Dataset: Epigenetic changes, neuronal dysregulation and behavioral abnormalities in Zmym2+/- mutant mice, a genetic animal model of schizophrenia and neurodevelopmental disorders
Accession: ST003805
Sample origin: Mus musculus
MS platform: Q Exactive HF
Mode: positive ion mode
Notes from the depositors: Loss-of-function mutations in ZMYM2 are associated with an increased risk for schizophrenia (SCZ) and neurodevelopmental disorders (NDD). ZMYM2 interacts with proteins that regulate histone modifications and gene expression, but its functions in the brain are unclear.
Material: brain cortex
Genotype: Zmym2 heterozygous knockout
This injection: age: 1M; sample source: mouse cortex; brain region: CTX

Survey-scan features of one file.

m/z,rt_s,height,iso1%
167.013,630,1.0e6,-
175.144,630,4.0e5,-
104.071,630,3.2e5,-
118.065,630,2.4e5,-
144.982,630,2.4e5,-
118.087,630,1.1e6,-
175.144,631,8.2e5,10
162.113,631,2.6e5,-
118.065,632,2.4e5,-
74.097,632,1.1e6,-
100.076,632,2.0e6,-
175.144,633,9.5e5,-
252.144,633,2.4e5,-
123.056,633,2.3e5,-
124.087,634,8.9e5,-
229.155,635,8.9e5,12
124.087,636,9.5e5,-
198.124,636,4.8e5,-
132.102,637,2.3e5,-
118.065,637,2.5e5,-
100.076,637,2.1e6,-
74.097,637,1.1e6,-
148.061,637,3.3e5,-
118.065,638,2.5e5,-
132.077,639,1.3e6,-
113.107,639,3.5e5,-
148.061,640,2.9e5,-
124.087,640,8.7e5,-
113.108,640,4.7e5,-
162.113,640,2.3e5,-
161.129,641,1.1e6,-
118.086,642,1.1e6,-
161.129,642,1.1e6,-
118.065,642,2.7e5,-
132.102,642,2.4e5,-
100.076,642,2.1e6,-
132.077,642,1.6e6,-
125.987,642,1.5e6,-
146.165,642,1.4e6,-
124.087,642,9.0e5,-
